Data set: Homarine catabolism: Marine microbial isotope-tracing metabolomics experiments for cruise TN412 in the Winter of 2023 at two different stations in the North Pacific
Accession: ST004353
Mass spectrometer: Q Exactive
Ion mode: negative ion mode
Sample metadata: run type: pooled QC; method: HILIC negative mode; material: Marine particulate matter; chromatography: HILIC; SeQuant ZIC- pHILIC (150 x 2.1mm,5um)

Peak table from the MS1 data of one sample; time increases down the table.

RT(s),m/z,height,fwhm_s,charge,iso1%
136,379.116,5.5e4,6,-,-
136,349.203,4.8e4,7,-,-
137,131.070,3.5e5,4,-,-
137,157.086,2.3e5,5,-,-
137,61.002,2.3e5,5,-,-
137,245.103,1.8e5,3,-,-
137,213.044,1.6e5,5,-,-
137,199.105,1.1e5,5,-,-
137,173.118,1.1e5,4,-,-
137,227.093,6.2e4,5,-,-
137,215.010,5.2e4,31,-,-
137,217.108,4.5e4,4,-,-
138,237.124,5.1e5,17,1,10
138,431.244,1.4e5,5,-,-
138,61.017,1.3e5,13,-,-
138,215.118,1.0e5,7,-,-
138,199.061,1.0e5,5,-,-
138,143.070,7.6e4,6,-,-
138,80.916,5.2e4,16,-,-
139,398.211,6.8e4,4,-,-
139,66.017,5.4e4,8,-,-
139,110.071,4.7e4,6,-,-
140,101.060,2.4e5,7,-,-
140,98.955,1.7e5,8,-,-
140,169.098,1.6e5,29,-,-
140,170.996,5.7e4,22,-,-
140,199.170,4.9e4,27,-,-
141,233.103,2.2e5,7,-,-
141,117.020,9.2e4,5,-,-
141,207.103,4.7e4,6,-,-
142,74.992,1.0e5,11,-,-
142,400.868,5.2e4,21,-,-
142,180.958,4.6e4,29,-,-
143,116.928,3.1e5,108,-,-
143,139.006,6.2e4,13,-,-
143,377.983,4.4e4,41,-,-
145,224.094,6.8e4,24,-,-
145,73.016,4.3e4,9,-,-
146,146.072,5.2e5,5,-,-
146,108.019,4.8e5,4,-,-
146,138.066,4.7e5,11,-,-
146,149.046,4.5e5,4,-,-
146,97.040,4.2e5,4,-,-
146,202.073,4.2e5,4,-,-
146,160.062,4.2e5,4,-,-
146,172.062,4.1e5,4,-,-
146,173.083,4.0e5,5,-,-
146,61.001,3.9e5,46,-,-
146,200.094,3.7e5,4,-,-
146,161.046,3.5e5,4,-,-
146,225.089,3.4e5,4,-,-
146,179.057,3.3e5,5,-,-
146,161.083,3.0e5,6,-,-
146,146.035,3.0e5,4,-,-
146,104.024,2.9e5,4,-,-
146,184.062,2.9e5,4,-,-
146,174.078,2.8e5,4,-,-
146,98.024,2.8e5,18,-,-
146,94.040,2.7e5,4,-,-
146,162.078,2.6e5,5,-,-
146,178.062,2.6e5,4,-,-
146,190.073,2.5e5,10,-,-
146,119.024,2.5e5,4,-,-
146,126.066,2.5e5,4,-,-
146,216.089,2.4e5,4,-,-
146,84.019,2.4e5,4,-,-
146,152.046,2.3e5,4,-,-
146,165.078,2.3e5,4,-,-
146,173.046,2.3e5,4,-,-
146,149.082,2.3e5,4,-,-
146,185.083,2.3e5,4,-,-
146,188.094,2.2e5,4,-,-
146,164.082,2.2e5,4,-,-
146,148.062,2.2e5,4,-,-
146,158.047,2.1e5,4,-,-
146,94.004,2.1e5,5,-,-
146,191.093,2.1e5,4,-,-
146,112.040,2.0e5,5,-,-
146,98.035,2.0e5,4,-,-
146,151.062,2.0e5,4,-,-
146,174.067,1.9e5,4,-,-
146,112.051,1.9e5,5,-,-
146,201.078,1.9e5,5,-,-
146,137.035,1.9e5,4,-,-
146,117.020,1.8e5,4,-,-
146,119.048,1.8e5,4,-,-
146,176.082,1.8e5,4,-,-
146,139.050,1.7e5,4,-,-
146,164.046,1.7e5,4,-,-
146,228.089,1.7e5,4,-,-
146,127.050,1.7e5,4,-,-
146,201.089,1.6e5,5,-,-
146,188.057,1.6e5,4,-,-
146,204.089,1.6e5,5,-,-
146,203.093,1.5e5,5,-,-
146,140.046,1.5e5,4,-,-
146,158.072,1.5e5,9,-,-
146,137.046,1.4e5,4,-,-
146,150.030,1.4e5,4,-,-
146,159.031,1.4e5,5,-,-
146,239.105,1.4e5,4,-,-
146,205.073,1.3e5,5,-,-
146,223.073,1.3e5,5,-,-
146,110.024,1.3e5,4,-,-
146,125.071,1.3e5,5,-,-
146,123.019,1.3e5,9,-,-
146,141.066,1.3e5,8,-,-
146,135.030,1.2e5,5,-,-
146,117.045,1.2e5,7,-,-
146,178.073,1.2e5,5,-,-
146,193.073,1.2e5,8,-,-
146,108.032,1.2e5,6,-,-
146,218.104,1.2e5,4,-,-
146,255.100,1.2e5,4,-,-
146,138.030,1.2e5,4,-,-
146,96.008,1.1e5,10,-,-
146,254.116,1.1e5,5,-,-
146,229.084,1.1e5,5,-,-
146,241.085,1.1e5,7,-,-
146,211.074,1.1e5,9,-,-
146,99.055,1.1e5,7,-,-
146,227.105,1.1e5,9,-,-
146,151.051,1.1e5,12,-,-
146,176.094,1.1e5,4,-,-
146,87.008,1.1e5,6,-,-
146,137.071,1.0e5,5,-,-
146,115.050,1.0e5,5,-,-
146,146.046,1.0e5,5,-,-
146,72.992,9.9e4,5,-,-
146,164.065,9.8e4,6,-,-
146,154.061,9.5e4,5,-,-
146,119.035,9.5e4,16,-,-
146,139.062,9.4e4,8,-,-
146,252.101,9.0e4,5,-,-
146,200.057,9.0e4,7,-,-
146,180.077,8.8e4,6,-,-
146,214.110,8.8e4,4,-,-
146,269.116,8.8e4,10,-,-
146,191.057,8.7e4,4,-,-
146,242.105,8.4e4,5,-,-
146,187.098,8.4e4,10,-,-
146,152.082,8.1e4,6,-,-
146,215.094,8.1e4,6,-,-
146,170.072,8.0e4,11,-,-
146,158.035,7.9e4,22,-,-
146,207.088,7.7e4,8,-,-
146,240.089,7.5e4,6,-,-
146,226.073,7.3e4,6,-,-
146,176.046,7.2e4,3,-,-
146,185.046,7.1e4,16,-,-
146,172.051,6.8e4,6,-,-
146,170.046,6.7e4,6,-,-
146,165.041,6.4e4,15,-,-
146,232.084,6.3e4,8,-,-
146,203.057,6.1e4,9,-,-
146,151.070,6.0e4,15,-,-
146,123.030,6.0e4,20,-,-
146,162.030,5.5e4,6,-,-
146,114.055,5.3e4,7,-,-
146,103.029,4.6e4,10,-,-
146,128.034,4.4e4,17,-,-
147,214.082,1.3e5,8,-,-
147,209.045,7.9e4,15,-,-
151,265.130,5.5e4,18,-,-
154,115.039,5.3e4,28,-,-
155,76.003,5.8e4,28,-,-
155,61.009,4.5e4,20,-,-
155,97.003,5.2e4,18,-,-
157,144.975,4.4e4,13,-,-
160,162.902,8.4e4,6,-,-
160,151.070,4.9e4,24,-,-
160,126.030,4.3e4,10,-,-
161,215.105,4.9e4,12,-,-
162,473.283,4.4e4,17,-,-
163,241.084,6.5e4,46,-,-
163,93.019,4.6e4,18,-,-
163,188.082,4.4e4,10,-,-
166,61.027,7.0e4,8,-,-
166,123.030,4.5e4,11,-,-
167,266.116,5.1e4,11,-,-
167,152.082,4.4e4,14,-,-
168,122.035,4.5e5,4,-,-
168,89.013,2.9e5,21,-,-
168,93.008,2.8e5,21,-,-
168,107.037,1.5e5,22,-,-
168,204.089,1.3e5,6,-,-
168,176.082,1.1e5,6,-,-
168,170.047,1.0e5,5,-,-
168,158.055,6.9e4,4,-,-
168,176.046,6.0e4,22,-,-
168,199.062,5.9e4,38,-,-
168,182.047,5.5e4,6,-,-
168,129.045,5.3e4,6,-,-
168,124.059,5.2e4,29,-,-
168,207.088,4.5e4,11,-,-
168,181.051,4.4e4,11,-,-
169,61.001,3.4e5,9,-,-
170,91.021,1.7e5,127,-,-
173,122.035,4.1e5,4,-,-
173,251.105,5.1e4,31,-,-
